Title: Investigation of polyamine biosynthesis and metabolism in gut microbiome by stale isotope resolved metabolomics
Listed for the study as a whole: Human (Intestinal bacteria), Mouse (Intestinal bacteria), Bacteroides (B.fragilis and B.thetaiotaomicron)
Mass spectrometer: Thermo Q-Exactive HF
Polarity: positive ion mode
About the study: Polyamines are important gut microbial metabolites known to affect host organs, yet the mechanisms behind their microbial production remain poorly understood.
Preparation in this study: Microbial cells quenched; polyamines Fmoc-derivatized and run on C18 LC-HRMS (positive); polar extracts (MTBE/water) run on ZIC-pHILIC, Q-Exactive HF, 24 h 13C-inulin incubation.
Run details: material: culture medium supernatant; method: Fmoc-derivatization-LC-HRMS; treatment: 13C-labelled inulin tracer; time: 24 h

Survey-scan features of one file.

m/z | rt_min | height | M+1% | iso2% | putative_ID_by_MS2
185.128 | 3.57 | 1.8e7 | 9 | 1 |
294.173 | 3.66 | 3.7e7 | 0 | 1 |
293.169 | 3.66 | 1.0e7 | - | - |
99.081 | 3.71 | 7.8e6 | - | - |
277.154 | 3.79 | 5.7e6 | 16 | - | Cyclo(Tyr-Leu), C15H20N2O3 [M+H]+
136.076 | 3.79 | 3.6e6 | 10 | - | C8H10NO+
219.112 | 3.79 | 3.5e6 | 14 | - | C12H15N2O2+
292.157 | 3.89 | 3.4e6 | - | - |
89.060 | 3.90 | 3.9e6 | - | - |
211.144 | 4.08 | 1.1e8 | 12 | 1 |
107.049 | 4.24 | 1.4e7 | - | - |
242.153 | 4.28 | 1.6e7 | 17 | 2 | C16H20NO+
246.188 | 4.29 | 9.6e6 | - | - |
264.198 | 4.29 | 9.0e6 | - | - |
327.267 | 4.29 | 3.6e6 | 2 | - |
211.144 | 4.30 | 5.9e7 | 12 | - |
217.190 | 4.30 | 5.7e6 | - | - |
89.042 | 4.34 | 3.6e6 | - | - |
101.060 | 4.35 | 6.0e6 | - | - |
118.040 | 4.36 | 3.4e6 | - | - |
245.128 | 4.38 | 2.4e8 | 15 | 1 |
117.037 | 4.38 | 3.4e7 | - | - |
496.276 | 4.38 | 7.2e6 | 26 | 4 |
89.042 | 4.38 | 4.1e6 | 9 | 5 |
101.060 | 4.39 | 5.7e6 | - | - |
89.060 | 4.39 | 3.5e6 | - | - |
430.243 | 4.43 | 7.1e6 | 22 | 4 |
284.139 | 4.50 | 5.4e6 | 19 | 2 | cyclo(L-Trp-L-Pro), C16H17N3O2 [M+H]+
89.060 | 4.59 | 3.6e6 | - | - |
245.128 | 4.64 | 1.3e8 | 15 | 1 |
104.050 | 4.67 | 3.5e6 | - | - |
206.081 | 4.78 | 3.0e7 | 15 | 6 | Indolelactic acid, C11H11NO3 [M+H]+
188.070 | 4.78 | 5.1e6 | 16 | - |
104.050 | 4.78 | 4.1e6 | 11 | - |
89.060 | 4.78 | 3.9e6 | - | - |
130.065 | 4.78 | 3.5e6 | - | - |
160.075 | 4.79 | 3.8e6 | - | - |
99.081 | 4.80 | 7.5e6 | - | - |
213.159 | 4.82 | 9.9e6 | 13 | - |
284.139 | 4.82 | 6.9e6 | 17 | 2 | cyclo(L-Trp-L-Pro), C16H17N3O2 [M+H]+
107.049 | 4.86 | 1.2e7 | - | - |
101.060 | 4.86 | 5.8e6 | - | - |
237.035 | 4.87 | 3.3e6 | 6 | 9 |
135.080 | 4.90 | 5.3e6 | 11 | - | C9H11O+
299.148 | 4.90 | 4.8e6 | 16 | - |
344.206 | 4.90 | 4.1e6 | 18 | - |
165.076 | 4.90 | 3.8e6 | 7 | - | C6H13O5+
322.167 | 5.04 | 3.5e6 | - | - |
104.050 | 5.05 | 3.7e6 | 8 | - |
214.050 | 5.12 | 6.1e7 | 13 | 1 |
146.060 | 5.15 | 6.7e6 | 15 | - | C9H8NO+
89.060 | 5.18 | 3.8e6 | - | - |
104.050 | 5.22 | 3.4e6 | - | - |
99.081 | 5.28 | 7.4e6 | - | - |
101.060 | 5.32 | 5.5e6 | - | - |
107.049 | 5.40 | 1.3e7 | - | - |
91.055 | 5.40 | 7.2e6 | 8 | - |
101.060 | 5.40 | 5.8e6 | - | - |
176.070 | 5.41 | 7.1e7 | 17 | 8 |
130.065 | 5.41 | 4.7e7 | - | - |
131.068 | 5.41 | 8.9e6 | 7 | - |
146.060 | 5.43 | 4.1e6 | 19 | - |
276.162 | 5.43 | 6.7e6 | - | - |
162.091 | 5.43 | 6.2e6 | 11 | - | C10H12NO+
144.081 | 5.43 | 5.7e6 | 1 | 2 | C10H10N+
89.060 | 5.47 | 3.5e6 | - | - |
104.050 | 5.51 | 3.8e6 | - | - |
278.178 | 5.55 | 4.4e7 | 0 | 1 |
277.174 | 5.55 | 1.3e7 | - | - |
104.050 | 5.59 | 3.6e6 | - | - |
280.193 | 5.59 | 3.5e6 | - | - |
101.060 | 5.62 | 5.7e6 | - | - |
386.148 | 5.62 | 5.8e6 | 3 | 9 |
340.165 | 5.67 | 3.7e6 | 23 | 2 |
101.060 | 5.74 | 5.5e6 | - | - |
195.080 | 5.80 | 3.5e6 | 14 | - | C14H11O+
335.138 | 5.87 | 5.2e6 | 22 | 3 | C20H19N2O3+
101.060 | 5.96 | 5.7e6 | - | - |
414.143 | 5.98 | 5.3e6 | 5 | 7 |
101.060 | 6.14 | 5.4e6 | - | - |
211.075 | 6.20 | 5.4e6 | 17 | - |
133.065 | 6.20 | 3.7e6 | - | - | C9H9O+
133.065 | 6.25 | 9.3e6 | 14 | - | C9H9O+
105.070 | 6.27 | 5.1e6 | - | - | C8H9+
418.120 | 6.30 | 6.3e6 | - | - |
89.060 | 6.32 | 3.8e6 | - | - |
104.050 | 6.32 | 3.4e6 | 8 | - |
153.127 | 6.44 | 3.3e6 | - | - |
99.081 | 6.47 | 7.5e6 | - | - |
89.060 | 6.47 | 3.6e6 | - | - |
107.049 | 6.48 | 1.3e7 | - | - |
89.060 | 6.55 | 3.5e6 | - | - |
226.180 | 6.62 | 1.7e7 | 13 | 1 | C13H24NO2+
244.190 | 6.62 | 6.6e6 | 14 | - |
89.060 | 6.63 | 3.6e6 | - | - |
101.060 | 6.65 | 5.9e6 | - | - |
99.081 | 6.72 | 7.7e6 | - | - |
274.274 | 6.79 | 2.0e7 | 17 | 1 |
89.060 | 6.79 | 3.6e6 | - | - |
101.060 | 6.79 | 5.6e6 | - | - |
163.039 | 6.80 | 7.8e6 | 9 | - |
248.203 | 6.81 | 6.6e6 | - | - |
230.247 | 6.83 | 7.5e6 | 15 | 1 |
219.205 | 6.83 | 3.9e6 | - | - |
318.300 | 6.84 | 1.1e7 | 19 | 3 |
416.154 | 6.92 | 3.8e6 | 21 | 4 |
101.060 | 6.99 | 5.8e6 | - | - |
377.193 | 7.03 | 3.3e6 | 21 | - |
355.211 | 7.03 | 6.6e6 | 19 | 3 |
400.269 | 7.03 | 4.2e6 | 22 | 4 |
189.112 | 7.03 | 4.1e6 | 10 | - | C9H17O4+
207.122 | 7.04 | 1.1e7 | 10 | - |
171.101 | 7.04 | 5.3e6 | 11 | - |
288.289 | 7.04 | 7.2e7 | 18 | 2 |
244.263 | 7.08 | 4.0e6 | 18 | - | C15H34NO+
89.060 | 7.10 | 3.5e6 | - | - |
344.131 | 7.13 | 1.5e7 | 20 | 5 | C19H22NO3S+
101.060 | 7.14 | 5.8e6 | - | - |
89.060 | 7.16 | 3.7e6 | - | - |
434.207 | 7.18 | 6.7e6 | 27 | - | C25H28N3O4+
89.060 | 7.18 | 3.3e6 | - | - |
89.060 | 7.19 | 3.4e6 | - | - |
101.060 | 7.28 | 5.6e6 | - | - |
457.186 | 7.29 | 5.8e6 | 29 | 5 |
87.045 | 7.29 | 3.6e6 | - | - |
89.060 | 7.37 | 3.6e6 | - | - |
107.049 | 7.37 | 1.3e7 | - | - |
101.060 | 7.37 | 5.7e6 | - | - |
180.174 | 7.39 | 4.9e6 | 13 | - |
434.207 | 7.39 | 4.7e6 | 26 | 4 | C25H28N3O4+
225.196 | 7.40 | 2.4e7 | 14 | 1 |
101.060 | 7.41 | 5.8e6 | - | - |
89.060 | 7.41 | 3.5e6 | - | - |
130.159 | 7.42 | 2.1e8 | - | - | C8H20N+
192.138 | 7.46 | 3.5e6 | 12 | - | C12H18NO+
228.196 | 7.50 | 1.1e7 | - | - | C13H26NO2+
337.154 | 7.55 | 7.8e6 | 23 | 2 |
101.060 | 7.56 | 5.5e6 | - | - |
89.060 | 7.58 | 3.7e6 | - | - |
131.162 | 7.58 | 2.0e7 | - | - |
116.034 | 7.58 | 3.5e6 | - | - |
134.045 | 7.59 | 3.4e6 | - | - | C4H8NO4+
78.019 | 7.59 | 1.1e7 | - | - |
99.081 | 7.61 | 7.1e6 | - | - |
179.076 | 7.62 | 5.5e6 | - | - |
354.189 | 7.62 | 4.4e6 | - | - |
101.024 | 7.63 | 3.7e6 | - | - |
107.049 | 7.63 | 1.2e7 | - | - |
104.050 | 7.63 | 3.4e6 | - | - |
101.024 | 7.65 | 5.6e6 | - | - |
179.085 | 7.66 | 1.2e9 | 15 | 1 |
356.112 | 7.66 | 3.0e8 | 21 | 3 | C19H18NO6+
373.139 | 7.66 | 1.8e8 | 20 | 3 | C19H21N2O6+
178.035 | 7.66 | 7.8e7 | 6 | 2 |
78.019 | 7.66 | 3.8e7 | 1 | - |
355.192 | 7.66 | 2.8e7 | 23 | - |
116.034 | 7.66 | 2.4e7 | 5 | - |
178.078 | 7.66 | 2.4e7 | - | - |
134.045 | 7.66 | 1.5e7 | 5 | - | C4H8NO4+
159.104 | 7.66 | 1.4e7 | - | - |
312.123 | 7.66 | 1.4e7 | - | - | C18H18NO4+
353.185 | 7.66 | 1.1e7 | - | - | C21H25N2O3+
157.097 | 7.66 | 5.5e6 | - | - |
212.107 | 7.66 | 4.9e6 | 15 | - |
194.096 | 7.66 | 4.4e6 | 15 | - | C14H12N+
402.174 | 7.66 | 3.6e6 | 16 | - |
711.217 | 7.67 | 1.1e7 | 41 | - |
401.170 | 7.68 | 1.3e7 | - | - |
256.096 | 7.68 | 8.6e6 | 16 | - | C15H14NO3+
179.094 | 7.70 | 7.4e6 | 14 | - |
107.049 | 7.72 | 1.2e7 | - | - |
101.060 | 7.72 | 5.6e6 | - | - |
378.094 | 7.73 | 3.7e7 | 21 | 3 |
394.068 | 7.74 | 3.7e6 | 22 | - |
158.154 | 7.77 | 3.0e7 | 0 | 1 | C9H20NO+
101.060 | 7.77 | 5.4e6 | - | - |
107.049 | 7.78 | 1.2e7 | - | - |
78.019 | 7.78 | 6.2e6 | - | - |
101.060 | 7.83 | 5.4e6 | - | - |
99.081 | 7.84 | 7.4e6 | - | - |
298.143 | 7.87 | 4.2e6 | 23 | 19 | C18H20NO3+
255.159 | 7.90 | 1.3e7 | 16 | 2 | C14H23O4+
320.125 | 7.92 | 3.5e6 | 19 | 16 |
101.060 | 7.93 | 5.5e6 | - | - |
262.083 | 7.95 | 3.7e6 | - | - |
179.085 | 7.97 | 5.5e8 | 15 | 1 |
178.077 | 7.97 | 7.1e6 | - | - |
89.060 | 7.97 | 3.5e6 | - | - |
369.208 | 7.98 | 1.8e7 | 23 | 4 |
391.190 | 7.98 | 9.4e6 | 21 | - |
173.119 | 7.98 | 4.8e6 | - | - |
101.060 | 7.99 | 5.5e6 | - | - |
367.201 | 7.99 | 4.9e6 | - | - | C22H27N2O3+
101.060 | 8.04 | 5.4e6 | - | - |
99.081 | 8.14 | 7.4e6 | - | - |
101.060 | 8.14 | 5.3e6 | - | - |
107.049 | 8.19 | 1.2e7 | - | - |
101.060 | 8.20 | 5.4e6 | 7 | - |
114.091 | 8.22 | 3.3e6 | - | - |
130.159 | 8.22 | 2.6e8 | - | - | C8H20N+
